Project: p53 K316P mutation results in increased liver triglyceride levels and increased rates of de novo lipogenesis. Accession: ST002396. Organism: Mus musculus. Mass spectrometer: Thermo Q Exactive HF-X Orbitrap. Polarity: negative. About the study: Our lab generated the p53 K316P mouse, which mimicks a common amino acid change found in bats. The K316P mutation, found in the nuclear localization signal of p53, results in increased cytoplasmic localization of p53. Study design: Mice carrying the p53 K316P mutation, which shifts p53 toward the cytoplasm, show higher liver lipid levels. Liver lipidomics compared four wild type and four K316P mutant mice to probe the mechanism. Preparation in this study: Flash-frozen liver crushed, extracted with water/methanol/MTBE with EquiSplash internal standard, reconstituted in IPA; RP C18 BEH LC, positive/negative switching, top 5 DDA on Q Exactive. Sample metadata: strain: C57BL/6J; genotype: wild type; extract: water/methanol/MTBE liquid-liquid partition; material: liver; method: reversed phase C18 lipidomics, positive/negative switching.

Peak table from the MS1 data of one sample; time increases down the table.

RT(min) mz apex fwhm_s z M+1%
7.26 965.427 4.6e5 11 - -
7.26 1069.465 4.1e5 8 1 55
7.26 863.517 3.6e5 14 - -
7.26 950.480 3.5e5 11 1 49
7.26 358.995 1.8e5 38 - -
7.26 331.000 1.4e5 17 - -
7.26 452.999 1.4e5 9 - -
7.26 860.570 1.3e5 11 - -
7.26 680.037 1.3e5 38 - -
7.28 218.739 3.1e5 18 - -
7.28 266.987 2.1e5 123 - -
7.28 356.998 1.6e5 41 - -
7.28 467.014 1.6e5 11 - -
7.28 819.561 1.5e5 8 - -
7.28 316.984 1.4e5 30 - -
7.28 283.001 1.3e5 10 - -
7.28 473.283 1.3e5 10 - -
7.28 793.645 1.1e5 12 - -
7.28 334.995 9.9e4 10 - -
7.30 417.017 1.7e5 11 - -
7.30 409.137 1.7e5 8 - -
7.30 758.536 1.1e5 6 - -
7.30 427.001 1.1e5 14 - -
7.32 258.021 2.0e5 56 - -
7.32 267.144 1.4e5 13 - -
7.35 605.407 1.1e6 10 1 48
7.35 266.152 3.6e5 23 - -
7.35 218.732 2.8e5 19 - -
7.35 1068.618 1.7e5 7 - -
7.35 236.996 1.5e5 71 - -
7.35 307.000 1.3e5 22 - -
7.35 463.001 1.3e5 14 - -
7.35 475.001 1.2e5 7 - -
7.35 343.001 1.1e5 9 - -
7.37 564.404 3.0e5 8 - -
7.37 305.023 2.2e5 44 - -
7.37 283.265 2.2e5 12 - -
7.37 1800.120 2.1e5 16 - -
7.37 286.993 1.8e5 134 - -
7.37 280.984 1.6e5 13 - -
7.37 331.022 1.3e5 41 - -
7.37 367.019 1.2e5 16 - -
7.40 767.488 7.1e5 12 1 40
7.40 382.995 1.4e5 18 - -
7.40 551.033 1.3e5 11 - -
7.40 487.020 1.2e5 30 - -
7.40 403.001 1.1e5 10 - -
7.40 669.052 1.0e5 11 - -
7.40 381.016 9.5e4 9 - -
7.42 624.426 3.0e5 11 - -
7.42 373.011 1.5e5 62 - -
7.42 235.926 1.0e5 12 - -
7.42 399.007 9.7e4 11 - -
7.44 380.997 1.9e5 32 - -
7.44 407.013 9.5e4 11 - -
7.46 1201.837 1.7e5 16 - -
7.46 401.004 1.4e5 23 - -
7.46 310.178 1.3e5 26 - -
7.46 383.014 8.7e4 8 - -
7.48 909.491 4.4e5 9 1 49
7.48 368.998 1.7e5 22 - -
7.50 863.597 1.2e5 15 - -
7.50 347.012 1.1e5 30 - -
7.53 1185.834 1.2e5 15 - -
7.55 901.546 2.3e5 16 - -
7.55 935.506 1.8e5 8 - -
7.55 242.986 1.5e5 72 - -
7.55 418.995 1.4e5 38 - -
7.55 339.007 1.1e5 23 - -
7.58 350.989 1.5e5 20 - -
7.60 790.568 2.2e5 8 - -
7.60 648.048 1.3e5 10 - -
7.62 590.447 1.8e5 22 - -
7.62 497.096 1.5e5 57 - -
7.62 845.074 1.2e5 33 - -
7.62 457.011 1.1e5 18 - -
7.62 394.995 9.3e4 22 - -
7.64 863.527 4.7e5 14 1 34
7.64 916.422 4.5e5 8 1 88
7.64 1365.975 1.9e5 166 - -
7.64 348.991 1.3e5 8 - -
7.66 953.479 7.5e5 7 1 51
7.66 875.462 5.0e5 8 1 55
7.66 902.481 3.8e5 8 - -
7.66 1022.470 2.4e5 6 - -
7.66 1021.466 2.3e5 11 - -
7.66 490.995 1.7e5 35 - -
7.66 430.995 1.0e5 12 - -
7.66 328.984 8.1e4 21 - -
7.69 363.006 1.4e5 14 - -
7.69 302.225 1.3e5 14 - -
7.69 247.000 1.2e5 14 - -
7.69 435.007 1.1e5 26 - -
7.71 218.737 2.2e5 15 - -
7.71 766.624 2.1e5 15 - -
7.71 204.989 1.4e5 58 - -
7.71 316.984 1.0e5 10 - -
7.74 879.504 4.3e5 7 - -
7.74 793.645 2.3e5 21 - -
7.74 776.653 2.2e5 7 - -
